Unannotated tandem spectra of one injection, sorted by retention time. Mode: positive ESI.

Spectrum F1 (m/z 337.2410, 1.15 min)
{205.093   100% | 267.023   93% | 189.015   80% | 249.036   35% | 143.075   28% | 231.069   22% | 206.090   20% | 268.061   19% | 221.089   10% | 190.061   8% | 250.055   7% | 144.056   5% | 203.045   4% | 319.066   3%}

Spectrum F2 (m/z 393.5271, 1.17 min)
{268.149   100% | 269.157   40% | 267.122   27% | 376.266   19% | 335.201   15% | 251.179   12% | 253.119   10% | 309.202   10% | 199.130   10% | 270.166   9% | 211.164   8% | 375.292   8% | 377.342   7% | 283.268   7% | 227.133   6% | 223.155   6% | 225.114   5% | 241.190   5% | 239.108   5% | 293.170   5% | 173.144   5% | 291.203   5% | 171.036   5% | 224.170   5% | 281.085   4% | 185.094   4% | 379.239   4% | 311.132   4% | 375.973   4% | 352.129   4% | 336.197   4% | 213.050   3% | 215.153   3% | 229.040   3% | 195.034   3% | 155.045   3%}

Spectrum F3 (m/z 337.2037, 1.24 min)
{205.079   100% | 267.046   90% | 189.028   87% | 249.068   36% | 143.042   34% | 231.065   27% | 206.078   14% | 221.073   13% | 268.022   12% | 232.023   7% | 250.070   6% | 203.035   5% | 115.065   5% | 190.036   4% | 193.098   4% | 319.256   4%}

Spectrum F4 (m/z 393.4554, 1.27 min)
{268.157   100% | 269.154   42% | 267.151   23% | 335.244   18% | 251.158   17% | 376.372   17% | 375.325   9% | 211.110   9% | 377.320   8% | 270.140   8% | 225.110   7% | 213.123   7% | 309.237   5% | 352.045   5% | 323.289   5% | 253.132   5% | 250.165   5% | 239.135   5% | 249.136   4% | 336.173   4% | 371.273   4% | 199.133   4% | 169.117   4% | 227.169   4% | 311.277   4% | 173.172   4% | 305.155   3% | 291.152   3% | 252.244   3% | 283.241   3% | 292.186   3% | 379.171   3%}

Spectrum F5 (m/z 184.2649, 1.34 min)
{142.098   100% | 128.067   33% | 166.066   16% | 159.893   5% | 143.085   4%}

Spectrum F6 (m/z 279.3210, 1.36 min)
{219.047   100% | 263.252   46% | 259.917   30% | 177.116   27% | 208.117   26% | 149.003   26% | 243.232   25% | 167.075   22% | 220.005   18% | 220.896   17% | 149.991   16% | 213.085   16% | 202.087   15% | 201.066   15% | 184.022   14% | 187.070   14% | 206.866   14% | 261.261   14% | 228.897   13% | 234.887   13% | 264.303   11% | 260.935   10% | 233.834   10% | 229.849   10% | 133.066   10% | 137.143   10% | 262.141   10% | 269.241   10% | 237.115   9% | 224.178   9% | 180.018   9% | 181.116   9% | 248.116   8% | 239.053   8% | 276.834   8% | 178.053   7%}

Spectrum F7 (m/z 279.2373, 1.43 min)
{219.047   100% | 261.265   60% | 219.984   46% | 245.171   36% | 191.050   30% | 263.209   26% | 243.228   25% | 233.058   23% | 208.148   21% | 207.901   21% | 161.105   20% | 249.209   18% | 235.119   17% | 151.178   16% | 224.963   16% | 179.033   16% | 180.137   15% | 152.022   15% | 135.053   14% | 261.845   14% | 224.101   14% | 169.115   14% | 217.084   13% | 156.897   13% | 132.147   13% | 163.053   11% | 192.897   10% | 254.963   9% | 107.105   9% | 145.016   9% | 247.990   8% | 148.146   8% | 225.741   8% | 170.022   8% | 209.105   8% | 177.147   7%}

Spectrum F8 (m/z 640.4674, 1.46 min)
{196.065   100% | 527.198   31% | 214.165   31% | 427.249   19% | 621.999   18% | 528.044   12% | 577.020   11% | 310.065   10% | 623.565   9% | 428.316   9% | 612.208   9% | 528.252   8% | 599.586   8% | 197.036   7% | 579.711   7% | 546.957   7% | 612.835   7% | 186.098   7% | 444.669   6% | 576.091   6% | 567.709   6% | 565.367   6% | 603.899   6% | 594.704   6% | 620.042   6% | 627.023   6% | 593.964   6% | 529.209   6% | 564.652   5% | 511.335   5% | 540.179   5% | 580.219   5% | 395.897   5% | 385.178   5% | 613.392   5% | 624.062   5%}

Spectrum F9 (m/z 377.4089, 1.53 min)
{251.172   100% | 293.183   34% | 252.137   20% | 159.113   16% | 253.164   14% | 211.169   14% | 361.217   13% | 360.148   13% | 249.108   12% | 171.175   12% | 157.163   12% | 154.993   9% | 359.206   9% | 295.151   9% | 183.102   9% | 225.152   8% | 283.117   8% | 297.247   7% | 141.074   7% | 197.003   7% | 269.234   6% | 117.075   6% | 291.192   5% | 265.161   5% | 306.092   5% | 213.061   5% | 226.241   5% | 120.053   5% | 294.174   5% | 131.016   5% | 185.072   5% | 195.134   4% | 296.237   4% | 355.756   4% | 335.187   4% | 279.107   4%}

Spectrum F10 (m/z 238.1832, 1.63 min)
{206.069   100% | 118.017   36% | 219.197   35% | 232.272   18% | 193.024   15% | 201.047   13% | 221.095   12% | 211.084   10% | 107.999   10% | 203.069   9% | 220.241   9% | 192.030   8% | 191.047   8% | 119.093   7% | 163.107   5% | 218.056   5% | 221.253   4% | 207.086   4% | 137.178   4% | 193.989   4% | 163.803   4% | 109.021   4% | 179.144   3% | 167.174   3% | 216.750   3%}

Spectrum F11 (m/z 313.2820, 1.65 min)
{257.265   100% | 123.138   93% | 296.289   87% | 109.128   67% | 286.977   63% | 215.122   49% | 239.154   39% | 235.991   29% | 140.935   23% | 295.204   23% | 297.834   22% | 149.173   21% | 227.835   20% | 201.241   20% | 272.112   20% | 181.053   18% | 124.123   18% | 112.147   18% | 267.046   18% | 308.898   16% | 189.053   15% | 198.959   15% | 251.084   14% | 269.991   14% | 273.144   14% | 252.199   14% | 144.959   13% | 292.897   13% | 173.147   13% | 237.246   13% | 225.896   13% | 253.072   12% | 137.060   12% | 138.178   12% | 288.711   12%}

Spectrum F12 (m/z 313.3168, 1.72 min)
{257.179   100% | 239.099   95% | 109.109   93% | 229.897   85% | 296.215   82% | 286.988   75% | 137.098   72% | 231.106   72% | 237.209   61% | 151.108   60% | 258.272   57% | 171.098   52% | 311.772   49% | 197.209   43% | 283.115   42% | 270.749   42% | 296.333   40% | 267.036   38% | 249.965   37% | 233.992   36% | 253.929   32% | 191.116   32% | 295.710   30% | 219.148   29% | 297.143   29% | 267.894   28% | 220.022   27% | 294.118   27% | 291.970   27% | 225.255   26% | 217.085   26% | 277.331   24% | 294.776   22% | 307.741   21% | 251.990   20% | 272.242   20%}

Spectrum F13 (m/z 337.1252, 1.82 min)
{205.100   100% | 267.052   86% | 189.041   69% | 249.073   30% | 231.044   25% | 143.067   23% | 221.073   15% | 206.073   15% | 268.095   10% | 190.079   7% | 250.010   5% | 292.052   4% | 115.115   4% | 303.295   4% | 203.068   3% | 222.092   3%}

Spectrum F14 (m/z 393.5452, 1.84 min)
{268.147   100% | 269.182   29% | 376.291   22% | 267.133   21% | 335.222   17% | 251.104   14% | 375.203   10% | 211.123   8% | 377.231   8% | 323.188   7% | 309.145   6% | 311.183   6% | 199.087   6% | 374.269   6% | 223.133   6% | 270.209   5% | 157.105   5% | 291.118   5% | 183.178   5% | 249.115   5% | 283.218   5% | 250.143   5% | 252.186   4% | 213.048   4% | 279.105   4% | 173.139   4% | 215.040   4% | 195.130   4% | 378.281   3% | 266.170   3% | 159.134   3% | 241.116   3%}

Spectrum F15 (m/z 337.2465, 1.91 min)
{205.086   100% | 189.015   89% | 267.058   89% | 143.067   32% | 249.044   31% | 231.066   30% | 206.082   19% | 221.102   13% | 190.072   9% | 115.100   9% | 268.010   8% | 250.088   6% | 232.047   4% | 203.141   3% | 144.101   3% | 292.019   3%}

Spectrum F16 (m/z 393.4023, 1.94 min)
{268.135   100% | 269.163   38% | 267.169   20% | 376.236   18% | 335.223   14% | 199.039   10% | 251.197   9% | 375.240   9% | 211.177   8% | 270.198   7% | 265.155   6% | 215.096   6% | 213.084   6% | 283.192   6% | 225.259   5% | 309.165   5% | 173.185   5% | 227.218   4% | 171.122   4% | 253.110   4% | 377.201   4% | 379.180   4% | 212.122   4% | 297.120   4% | 373.986   4% | 291.152   4% | 349.178   3% | 169.078   3% | 295.149   3% | 361.298   3% | 241.118   3% | 374.318   3%}

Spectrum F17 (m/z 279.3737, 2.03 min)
{219.031   100% | 263.010   63% | 198.232   33% | 149.065   33% | 260.165   28% | 124.991   27% | 234.035   26% | 204.901   26% | 190.914   21% | 173.147   21% | 240.740   20% | 201.089   20% | 216.990   18% | 277.022   18% | 200.897   18% | 195.095   17% | 261.311   15% | 135.148   15% | 147.022   15% | 180.045   15% | 239.991   14% | 245.022   14% | 151.022   13% | 261.053   12% | 224.021   11% | 241.030   11% | 213.991   11% | 121.022   11% | 209.177   10% | 207.866   10% | 261.712   10% | 205.248   10% | 107.037   10% | 251.122   9% | 232.147   9% | 216.052   9%}

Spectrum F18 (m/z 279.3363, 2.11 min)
{219.068   100% | 149.042   99% | 147.019   79% | 261.130   68% | 260.086   57% | 209.034   50% | 263.169   46% | 219.963   45% | 232.072   42% | 180.177   41% | 234.979   37% | 262.897   35% | 200.950   34% | 243.231   33% | 257.991   29% | 125.897   29% | 166.960   28% | 241.097   27% | 202.056   27% | 205.084   26% | 250.022   26% | 151.084   25% | 208.185   24% | 236.924   24% | 261.953   24% | 121.076   23% | 244.116   23% | 145.096   22% | 245.175   20% | 175.928   20% | 123.060   19% | 235.912   19% | 185.112   18% | 237.751   18% | 186.209   17% | 276.762   17%}

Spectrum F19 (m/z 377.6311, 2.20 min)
{251.172   100% | 293.151   27% | 171.104   18% | 252.172   17% | 197.117   16% | 253.174   16% | 223.175   8% | 307.281   8% | 361.005   8% | 159.088   8% | 169.168   7% | 185.147   7% | 239.162   6% | 199.126   6% | 196.086   6% | 361.301   6% | 209.155   6% | 121.075   5% | 332.150   5% | 182.150   5% | 143.079   4% | 295.152   4% | 187.183   4% | 363.420   4% | 281.237   4% | 376.068   4% | 142.013   4% | 330.807   4% | 134.960   3% | 358.196   3% | 222.039   3% | 264.772   3% | 302.709   3% | 173.181   3% | 178.174   3%}

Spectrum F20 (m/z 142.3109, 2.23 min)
{114.021   100% | 131.865   80%}

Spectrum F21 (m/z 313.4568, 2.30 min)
{257.189   100% | 294.066   73% | 123.097   62% | 258.194   55% | 239.037   52% | 296.086   51% | 253.879   47% | 191.076   40% | 221.235   36% | 244.045   34% | 223.959   31% | 172.219   31% | 286.955   29% | 289.682   28% | 284.084   27% | 207.991   26% | 217.241   26% | 285.022   26% | 295.305   25% | 301.772   24% | 196.053   23% | 173.204   22% | 240.052   21% | 281.933   21% | 263.116   21% | 267.994   21% | 296.807   19% | 305.741   18% | 197.116   17% | 131.989   17% | 282.938   16% | 151.178   16% | 294.959   15% | 150.021   15% | 189.052   15% | 257.321   14%}

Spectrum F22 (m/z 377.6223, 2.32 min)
{251.128   100% | 252.202   27% | 253.158   23% | 171.123   23% | 159.136   21% | 157.166   21% | 293.157   20% | 211.062   15% | 197.096   14% | 295.203   13% | 309.230   10% | 155.082   10% | 142.096   9% | 250.168   8% | 226.266   8% | 361.124   8% | 335.099   7% | 227.149   7% | 294.210   7% | 296.284   6% | 195.085   6% | 249.127   6% | 269.186   6% | 291.176   5% | 149.166   5% | 158.141   5% | 224.871   5% | 265.316   5% | 264.143   5% | 223.071   5% | 199.223   5% | 173.094   5% | 225.143   5% | 205.202   4% | 169.139   4% | 361.993   4%}

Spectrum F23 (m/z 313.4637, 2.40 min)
{257.195   100% | 109.130   81% | 239.292   60% | 165.147   47% | 295.209   43% | 295.917   40% | 179.147   38% | 227.927   37% | 123.028   37% | 157.178   36% | 248.977   32% | 294.073   32% | 202.084   31% | 287.009   29% | 281.959   27% | 224.053   27% | 268.069   26% | 268.929   26% | 253.959   25% | 271.209   23% | 220.116   23% | 294.899   22% | 276.866   22% | 296.264   22% | 290.022   21% | 155.092   21% | 285.209   20% | 221.084   20% | 277.122   20% | 253.245   20% | 224.927   19% | 217.042   19% | 167.960   19% | 256.116   19% | 136.072   19% | 233.928   18%}

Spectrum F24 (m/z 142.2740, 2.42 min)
{132.020   100% | 123.115   33%}

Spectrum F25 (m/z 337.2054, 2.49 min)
{205.055   100% | 189.005   87% | 267.046   84% | 249.042   37% | 231.100   24% | 143.087   24% | 206.058   18% | 268.068   14% | 190.007   13% | 221.048   13% | 250.072   8% | 232.087   6% | 115.125   5% | 221.974   3% | 332.145   3%}

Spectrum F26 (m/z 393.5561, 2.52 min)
{268.161   100% | 269.140   35% | 267.154   21% | 335.205   14% | 376.274   14% | 251.181   12% | 375.199   8% | 199.098   8% | 227.166   8% | 265.216   6% | 249.059   6% | 270.106   6% | 173.106   5% | 211.037   5% | 377.238   5% | 123.110   4% | 283.150   3% | 309.082   3% | 216.136   3%}

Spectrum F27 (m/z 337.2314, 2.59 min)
{205.106   100% | 267.056   88% | 189.044   69% | 231.041   27% | 249.071   26% | 143.052   23% | 206.088   18% | 190.053   13% | 221.055   12% | 250.033   8% | 268.092   8% | 144.027   4% | 232.023   4% | 203.042   3%}

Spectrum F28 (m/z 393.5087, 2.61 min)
{268.120   100% | 269.168   42% | 267.092   20% | 376.261   17% | 251.176   15% | 211.123   13% | 335.251   12% | 375.214   7% | 270.183   6% | 213.212   5% | 377.163   5% | 227.129   5% | 389.837   4% | 374.142   4% | 173.125   4% | 199.110   4% | 336.341   4% | 226.116   4% | 253.027   4% | 297.265   4% | 236.101   4% | 172.017   3% | 311.212   3% | 293.211   3% | 370.873   3% | 383.956   3% | 291.106   3% | 360.327   3% | 253.178   3%}

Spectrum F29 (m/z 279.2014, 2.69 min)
{219.000   100% | 219.984   49% | 245.138   42% | 206.043   37% | 243.084   33% | 165.028   31% | 236.016   30% | 209.059   30% | 235.022   25% | 180.005   24% | 169.022   22% | 149.146   22% | 218.084   21% | 258.022   21% | 200.998   19% | 184.022   19% | 181.074   18% | 260.235   17% | 163.107   17% | 231.178   17% | 255.272   15% | 114.991   14% | 249.928   13% | 172.992   13% | 181.834   13% | 221.053   12% | 197.113   12% | 251.104   12% | 195.030   11% | 190.017   10% | 214.959   10% | 126.991   10% | 165.186   9% | 261.276   9% | 238.084   8% | 157.959   8%}

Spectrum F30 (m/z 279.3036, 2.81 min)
{219.036   100% | 245.124   39% | 234.956   37% | 261.102   37% | 218.178   33% | 180.072   31% | 233.004   31% | 220.070   26% | 135.130   22% | 263.168   22% | 163.042   20% | 137.172   18% | 187.035   18% | 259.740   17% | 244.053   17% | 159.834   15% | 238.834   15% | 202.004   15% | 120.990   15% | 149.083   15% | 239.941   13% | 233.241   12% | 262.024   12% | 187.865   12% | 123.053   12% | 164.053   12% | 179.105   11% | 223.108   11% | 265.803   11% | 150.968   11% | 221.180   11% | 239.031   10% | 205.076   10% | 183.084   9% | 220.928   8% | 201.032   8%}

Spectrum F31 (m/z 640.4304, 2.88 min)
{196.126   100% | 427.167   48% | 310.090   40% | 214.097   37% | 621.935   34% | 592.884   30% | 527.247   26% | 617.241   24% | 528.265   22% | 613.204   19% | 593.826   19% | 609.053   19% | 612.056   18% | 197.019   17% | 545.984   17% | 603.990   16% | 579.080   16% | 621.132   16% | 578.491   15% | 593.586   15% | 622.258   12% | 594.335   12% | 359.036   12% | 612.612   11% | 599.053   11% | 530.522   11% | 621.348   11% | 605.684   10% | 527.439   10% | 577.836   10% | 616.744   10% | 607.834   10% | 312.116   10% | 310.959   10% | 620.892   10% | 225.897   10%}

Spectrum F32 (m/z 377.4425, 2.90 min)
{251.152   100% | 252.139   22% | 157.082   19% | 171.093   16% | 155.022   13% | 223.103   12% | 197.035   11% | 211.202   11% | 159.128   11% | 293.139   10% | 250.078   10% | 307.209   9% | 227.125   9% | 169.167   9% | 254.154   9% | 322.026   8% | 297.079   8% | 362.326   8% | 314.129   7% | 361.135   7% | 283.219   7% | 279.090   6% | 359.217   6% | 197.236   5% | 185.088   5% | 332.195   4% | 198.178   4% | 313.039   4% | 299.965   4% | 226.183   4% | 145.147   4% | 329.992   4% | 355.219   4% | 212.099   4% | 173.221   4% | 135.162   4%}

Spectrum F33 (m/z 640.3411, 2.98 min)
{196.122   100% | 214.144   63% | 620.891   49% | 615.914   45% | 510.459   38% | 618.266   35% | 427.030   32% | 527.237   31% | 612.252   30% | 575.782   29% | 427.281   27% | 557.900   26% | 395.742   25% | 576.239   22% | 216.116   22% | 593.605   21% | 506.093   21% | 429.230   21% | 630.031   20% | 547.748   18% | 578.072   18% | 604.214   18% | 625.616   18% | 359.039   18% | 565.087   17% | 389.272   17% | 461.277   17% | 197.152   17% | 468.399   17% | 595.661   17% | 529.341   17% | 593.866   17% | 623.954   16% | 529.116   15% | 185.901   15% | 604.045   15%}

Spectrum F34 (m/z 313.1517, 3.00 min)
{111.120   100% | 257.272   69% | 293.934   63% | 109.135   52% | 282.055   51% | 297.255   45% | 222.053   44% | 258.211   42% | 295.912   38% | 291.865   36% | 187.240   36% | 223.272   34% | 261.278   33% | 175.084   32% | 211.147   31% | 284.214   31% | 296.056   31% | 151.084   31% | 221.209   30% | 253.928   29% | 310.116   26% | 138.048   26% | 294.982   25% | 296.314   24% | 236.053   23% | 213.084   22% | 275.983   22% | 283.990   21% | 281.084   20% | 300.959   19% | 140.116   18% | 296.898   18% | 252.149   18% | 133.084   18%}

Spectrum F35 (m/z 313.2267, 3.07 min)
{257.206   100% | 253.956   93% | 239.197   69% | 296.179   61% | 139.084   60% | 251.178   54% | 121.136   49% | 288.959   49% | 233.803   43% | 236.272   41% | 122.961   41% | 107.106   38% | 123.145   37% | 293.684   36% | 248.022   36% | 258.147   33% | 293.902   32% | 277.095   31% | 297.192   28% | 294.990   28% | 201.146   24% | 236.928   22% | 129.116   21% | 135.050   21% | 310.022   20% | 272.990   19% | 285.146   19% | 294.245   19% | 301.053   18% | 137.084   18%}

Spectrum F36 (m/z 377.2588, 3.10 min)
{251.151   100% | 293.274   16% | 252.139   12% | 197.087   11% | 199.060   10% | 159.073   9% | 361.151   9% | 195.093   9% | 253.159   9% | 237.185   8% | 157.099   7% | 297.242   7% | 269.130   6% | 250.285   6% | 283.306   6% | 307.263   6% | 171.079   6% | 284.015   5% | 358.027   5% | 294.182   5% | 185.063   5% | 236.116   5% | 170.149   4% | 155.091   4% | 141.030   4% | 341.139   4% | 223.019   4% | 225.034   4% | 350.909   3% | 355.797   3% | 350.017   3% | 250.811   3% | 333.211   3% | 209.100   3%}

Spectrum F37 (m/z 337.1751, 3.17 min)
{205.063   100% | 267.045   83% | 189.000   71% | 249.030   34% | 231.082   25% | 143.051   20% | 221.035   17% | 206.071   15% | 268.138   8% | 190.012   6% | 222.053   5% | 232.027   4% | 250.123   3% | 115.081   3% | 319.068   3% | 203.074   3% | 193.079   3%}

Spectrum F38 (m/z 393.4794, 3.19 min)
{268.141   100% | 269.157   39% | 267.117   21% | 375.234   19% | 251.182   17% | 376.318   16% | 211.066   15% | 335.244   13% | 309.235   12% | 199.076   9% | 213.098   6% | 265.196   6% | 318.015   5% | 374.149   5% | 228.224   5% | 297.222   5% | 249.082   5% | 225.206   5% | 377.234   4% | 280.975   4% | 201.152   4% | 226.163   4% | 323.177   4% | 279.156   4% | 227.097   4% | 121.133   4% | 296.066   4% | 293.183   3% | 237.233   3% | 229.149   3% | 171.030   3%}

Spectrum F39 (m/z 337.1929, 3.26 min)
{267.059   100% | 205.078   97% | 189.022   75% | 249.071   30% | 143.049   28% | 206.075   20% | 231.076   19% | 221.080   16% | 268.060   13% | 250.131   9% | 190.045   7% | 322.015   5% | 203.069   5% | 144.047   5% | 319.022   4% | 321.275   4% | 115.094   3% | 232.039   3%}

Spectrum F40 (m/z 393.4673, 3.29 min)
{268.137   100% | 269.117   29% | 267.142   24% | 376.299   17% | 199.081   13% | 251.114   11% | 335.297   9% | 375.270   8% | 309.108   7% | 270.214   6% | 211.143   6% | 377.158   6% | 336.240   5% | 279.096   5% | 385.403   5% | 283.200   5% | 237.251   4% | 195.025   4% | 363.311   4% | 323.173   4% | 253.135   3% | 324.235   3% | 227.099   3% | 297.193   3%}

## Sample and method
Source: Fungi
MS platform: amaZon X
Preparation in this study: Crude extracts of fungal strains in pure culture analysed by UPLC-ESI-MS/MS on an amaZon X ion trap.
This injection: method: UPLC-ESI-MS/MS, amaZon X; setting: root endosphere isolate; material: crude extract of pure fungal culture
Study: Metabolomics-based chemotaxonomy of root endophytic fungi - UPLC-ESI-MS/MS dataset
